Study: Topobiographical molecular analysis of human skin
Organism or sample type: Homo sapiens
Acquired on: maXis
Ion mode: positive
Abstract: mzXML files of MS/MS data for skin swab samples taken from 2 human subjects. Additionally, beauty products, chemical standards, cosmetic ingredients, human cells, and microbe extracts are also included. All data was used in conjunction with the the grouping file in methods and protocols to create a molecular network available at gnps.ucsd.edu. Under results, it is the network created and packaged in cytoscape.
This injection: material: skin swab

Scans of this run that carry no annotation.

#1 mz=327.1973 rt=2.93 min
++++ (>50%)	163.133
+++ (15-50%)	107.070
++ (4-15%)	101.095	103.055	137.059	151.073	163.075	164.135	295.131	325.202
+ (<4%)	94.047	108.074	109.065	122.033	131.047	133.065	138.064	145.129	149.064	152.076	157.067	160.057	165.130	171.088	178.081	189.091	204.111	211.170	214.073	263.105	275.195	285.278	296.135	309.106

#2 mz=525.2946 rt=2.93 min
++++ (>50%)	137.059	327.156
+++ (15-50%)	122.034	133.065	138.061	145.064	163.071	163.131	181.047	189.088	217.084	248.083	267.156	295.134	296.140	328.165	356.873	365.136	366.137	483.292
++ (4-15%)	107.073	135.076	178.091	201.063	257.063	263.101	264.076	329.172	345.172	351.174	352.160	356.122	360.177	402.679	470.242	523.246

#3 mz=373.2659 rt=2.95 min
++++ (>50%)	209.152
+++ (15-50%)	109.101	133.101	137.094	191.144	193.158	210.155	211.170	212.171	371.226
++ (4-15%)	94.046	103.052	105.854	107.086	117.071	122.067	123.075	135.114	136.118	143.078	149.062	151.108	159.087	163.047	165.127	177.164	183.069	213.119	239.093	239.127	255.166	274.147	292.126	338.142	364.174	371.183

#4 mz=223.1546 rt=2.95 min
++++ (>50%)	214.120
+++ (15-50%)	101.060	107.081	109.061	111.013	123.079	126.930	127.073	129.019	137.133	143.068	144.867	147.031	149.055	149.141	151.073	159.070	160.073	163.129	164.795	175.113	185.050	185.964	193.075	195.081	197.052	201.083	202.065	205.118	207.168	209.152	213.108	215.112	219.091	221.090	221.115

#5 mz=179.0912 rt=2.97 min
++++ (>50%)	107.071	163.133
+++ (15-50%)	101.095	107.049	147.044	148.045	161.059
++ (4-15%)	94.065	97.066	98.972	105.075	106.077	108.074	117.004	119.048	121.028	123.046	124.047	126.042	128.059	133.065	135.044	135.080	137.094	142.031	143.957	144.069	145.028	145.121	146.038	149.049	154.075	162.060	163.072	164.133	177.164

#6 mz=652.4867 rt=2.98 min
++++ (>50%)	337.104	635.384
+++ (15-50%)	133.087	636.392
++ (4-15%)	89.056	98.977	134.091	177.113	178.115	192.035	219.116	221.138	263.817	265.062	285.121	309.168	327.204	328.225	338.107	339.094	339.110	368.176	369.229	371.214	372.197	380.882	391.211	393.192	415.253	475.954	564.512	571.344	589.924	591.353	595.282	637.407

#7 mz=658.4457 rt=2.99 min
++++ (>50%)	105.979	107.050	110.081	112.089	115.106	127.113	132.120	137.058	156.098	186.115	190.053	192.029	219.083	229.112	268.136	284.163	295.193	311.126	322.660	327.186	329.193	359.247	368.142	420.654	458.314	472.279	476.154	482.444	493.177	502.221	558.335	599.286	642.724	655.252	656.681	656.926

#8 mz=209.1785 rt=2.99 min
++++ (>50%)	149.059	177.055	191.070
+++ (15-50%)	91.055	105.032	107.052	118.042	119.050	131.047	133.101	145.028	147.043	159.049	176.042	178.058	181.087	192.072	194.057
++ (4-15%)	103.054	107.088	117.032	121.067	123.046	131.080	137.061	137.093	145.099	148.053	150.061	151.136	153.054	162.041	163.041	165.093	178.024	193.116

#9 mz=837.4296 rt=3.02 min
++++ (>50%)	265.107	401.160
+++ (15-50%)	145.065	167.071	173.059	190.061	205.086	217.084	235.096	266.109	315.085	330.110	402.162
++ (4-15%)	107.049	131.088	159.082	161.055	206.090	219.100	236.096	247.096	249.091	271.093	277.084	289.088	307.093	316.090	331.118	337.100	339.121	369.134	370.140	383.151	384.150	419.164	449.221

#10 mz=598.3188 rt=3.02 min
++++ (>50%)	205.087	265.106
+++ (15-50%)	190.063	217.085	235.096	401.160
++ (4-15%)	107.048	117.071	123.048	145.065	155.060	167.072	168.075	173.060	180.085	183.067	187.078	191.071	203.071	206.091	236.105	247.090	266.111	275.071	293.082	301.067	322.079	325.102	330.117	331.113	351.119	383.144	419.168	442.086	519.173	519.670

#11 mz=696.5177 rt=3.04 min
++++ (>50%)	679.413
+++ (15-50%)	133.086	265.166	351.179	600.195	680.421	681.415
++ (4-15%)	89.056	95.051	137.061	142.088	159.092	178.046	180.079	209.146	233.084	248.142	263.090	265.107	367.216	379.188	381.176	382.195	401.045	415.220	416.139	463.291	483.257	484.289	511.231	528.827	581.791	586.062	599.327	647.785	694.351

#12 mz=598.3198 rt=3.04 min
++++ (>50%)	265.107	415.162
+++ (15-50%)	190.065	205.084	235.098	236.102	247.097	266.112	401.159
++ (4-15%)	107.050	114.091	115.052	123.041	173.058	180.088	186.078	187.096	209.048	215.074	217.087	219.072	227.056	239.059	245.072	263.075	301.068	323.156	384.155	402.157	421.666	549.314	554.541	558.323	586.722	596.310	596.811

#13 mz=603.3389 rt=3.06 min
++++ (>50%)	415.164
+++ (15-50%)	209.049	227.059	245.070	263.078	416.167
++ (4-15%)	228.063	246.074	419.155
+ (<4%)	153.022	189.042	210.053	281.089	365.130	417.165

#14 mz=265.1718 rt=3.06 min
++++ (>50%)	209.117
+++ (15-50%)	115.055	117.071	125.059	173.061	205.087	207.138	231.138	249.147
++ (4-15%)	102.047	107.087	109.065	111.078	121.069	123.040	145.063	145.104	149.096	151.115	159.120	167.109	177.821	185.051	185.114	185.133	189.101	189.126	201.078	210.126	215.098	217.088	222.029	227.062	244.914	245.070	263.124

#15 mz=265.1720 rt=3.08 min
++++ (>50%)	209.116	249.147
+++ (15-50%)	115.054	145.061	147.047	173.060	189.130	190.060	205.085	210.118	217.086	231.134	263.124
++ (4-15%)	105.068	107.085	111.082	117.072	121.103	123.078	135.080	139.077	153.093	156.057	157.027	167.070	168.133	169.085	191.109	197.113	203.069	206.087	207.107	207.140	218.094	235.101	247.138

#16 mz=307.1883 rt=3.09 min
++++ (>50%)	305.139
+++ (15-50%)	95.047	105.072	121.100	130.087	156.995	158.078	163.039	165.132	177.076	178.144	180.121	181.054	185.073	185.130	203.101	205.047	205.121	205.158	209.078	214.104	215.127	225.133	229.124	232.035	235.085	238.085	239.120	239.176	245.222	251.202	255.138	279.081	292.199	297.104	304.306

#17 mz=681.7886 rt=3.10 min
++++ (>50%)	365.137
+++ (15-50%)	307.148	337.101	339.183	351.217	365.189	366.139	390.233	395.198
++ (4-15%)	117.058	129.101	135.078	143.116	167.070	186.100	211.162	235.097	277.158	283.165	303.201	310.077	321.176	323.142	338.106	357.158	358.670	362.178	367.209	397.159	429.159	449.267	484.836	523.636	559.910	563.796	658.006

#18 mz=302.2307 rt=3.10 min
++++ (>50%)	267.159
+++ (15-50%)	167.105	189.125	209.119	249.149	250.154	268.164
++ (4-15%)	97.064	108.050	111.044	111.079	119.084	125.064	131.076	137.060	137.091	139.077	141.092	149.097	165.095	181.118	183.052	197.115	207.133	209.003	210.118	213.113	223.132	231.134	233.038	240.133	259.086	269.162	275.047	285.159	300.193

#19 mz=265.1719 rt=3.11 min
++++ (>50%)	209.117
+++ (15-50%)	125.059	141.089	167.107	191.105	207.138	249.115	249.149	250.151	263.125
++ (4-15%)	93.069	97.068	99.045	115.054	123.112	128.058	135.083	145.100	147.082	149.099	173.056	181.125	185.095	187.074	189.124	197.118	203.141	205.083	210.123	217.088	229.141	231.142	235.064	247.087	247.140	253.039

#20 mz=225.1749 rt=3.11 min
++++ (>50%)	207.137
+++ (15-50%)	137.094	208.141
++ (4-15%)	99.044	99.080	107.085	109.064	119.083	123.081	127.076	133.068	135.080	135.114	138.095	139.111	149.097	151.112	165.124	183.134	189.127	191.141	207.029	208.038	209.126	209.147
+ (<4%)	103.006	109.102	122.073	134.061	141.018	161.140	172.121	183.055	185.032	209.081	215.019

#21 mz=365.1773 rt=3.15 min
++++ (>50%)	125.094	176.077	186.132	194.107	207.096	248.140	249.141	272.116	309.206	347.155	347.192	362.249	362.450	363.082	363.176
+++ (15-50%)	119.084	129.053	146.061	162.983	184.173	205.032	221.089	231.118	243.092	245.113	248.101	253.144	271.091	301.108	313.187	317.165	327.219	339.844	345.147	347.018	362.219

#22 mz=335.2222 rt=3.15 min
++++ (>50%)	120.082	137.024	163.075	177.092	185.112	192.101	203.105	227.133	244.099	246.014	247.056	271.104	283.154	301.168
+++ (15-50%)	93.071	123.075	135.004	135.115	145.066	148.079	149.055	151.012	174.068	187.088	191.106	205.098	208.989	209.118	215.086	222.032	226.154	231.097	290.082	310.074	333.127	333.173

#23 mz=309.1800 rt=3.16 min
++++ (>50%)	291.134
+++ (15-50%)	292.136	307.151
++ (4-15%)	209.116	233.157	293.138
+ (<4%)	90.946	113.059	120.091	139.054	147.092	149.056	153.084	156.095	162.129	169.104	171.111	179.109	191.106	201.007	205.128	213.160	214.119	215.118	219.084	229.010	232.174	250.198	267.079	274.136	275.193	287.150	291.190	293.205	301.086	301.141

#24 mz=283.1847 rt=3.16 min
++++ (>50%)	225.088	251.134	253.088	269.141
+++ (15-50%)	121.027	125.091	131.010	155.075	159.047	161.066	163.107	165.067	165.132	177.026	181.131	185.057	189.120	195.125	197.096	202.110	209.049	218.118	229.145	231.141	234.187	239.157	247.269	248.125	254.092	262.115	265.026	265.146	265.183	269.078	271.091	281.184

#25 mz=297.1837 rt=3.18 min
++++ (>50%)	107.049	133.064
+++ (15-50%)	105.068	134.068	191.105	237.089	279.137
++ (4-15%)	95.048	99.042	103.053	104.056	107.087	115.055	116.064	119.081	123.081	131.084	133.036	135.078	155.111	158.094	159.117	165.090	177.091	177.126	190.078	192.112	195.889	201.135	211.133	245.116	257.243	259.168	277.174	282.184	295.160

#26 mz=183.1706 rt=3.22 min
++++ (>50%)	156.137	181.049
+++ (15-50%)	157.142
++ (4-15%)	91.060	95.047	97.101	97.971	99.065	108.021	109.966	110.037	111.080	118.075	121.065	123.008	125.056	135.124	137.028	137.096	138.033	139.143	145.023	153.053	154.066	155.043	158.142	163.117	164.076	165.094	165.887	171.061	181.088

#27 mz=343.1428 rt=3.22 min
++++ (>50%)	105.033	163.075	181.049
+++ (15-50%)	164.077	182.052	238.051	265.015	283.026	325.091
++ (4-15%)	87.041	106.039	108.021	123.007	132.973	137.058	140.048	149.062	150.986	153.055	155.070	173.127	199.058	217.103	225.070	225.148	233.068	238.082	251.191	267.014	305.181	309.206	311.183	313.110	324.181	329.187	341.195

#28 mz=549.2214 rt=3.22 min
++++ (>50%)	337.103
+++ (15-50%)	233.082	338.108	339.112
++ (4-15%)	108.089	128.063	140.047	149.056	172.100	181.052	182.050	189.051	189.098	189.122	195.119	207.068	209.026	215.025	222.088	285.060	307.091	337.157	338.157	338.207	340.100	340.144	341.114	343.102	344.110	357.057	365.133	366.122	401.168	422.234	441.011	449.284

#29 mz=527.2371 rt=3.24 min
++++ (>50%)	181.049
+++ (15-50%)	125.059	185.079	199.058	343.101
++ (4-15%)	105.034	123.046	127.006	140.045	145.104	149.061	153.056	154.062	155.068	161.096	177.092	183.055	183.104	189.088	193.122	207.104	231.057	241.068	259.203	287.106	319.121	319.157	325.092	326.096	344.101	381.188	422.166	423.128	426.112	431.262	525.268

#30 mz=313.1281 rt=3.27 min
++++ (>50%)	149.060
+++ (15-50%)	105.034	279.145
++ (4-15%)	93.030	106.038	109.057	113.063	114.944	121.063	129.940	137.089	150.062	151.040	152.039	153.091	153.135	171.098	187.066	205.121	207.142	211.073	234.117	237.187	244.140	252.152	259.135	261.184	272.028	277.177	279.189	281.004	295.037	297.150	298.175	311.142	311.184
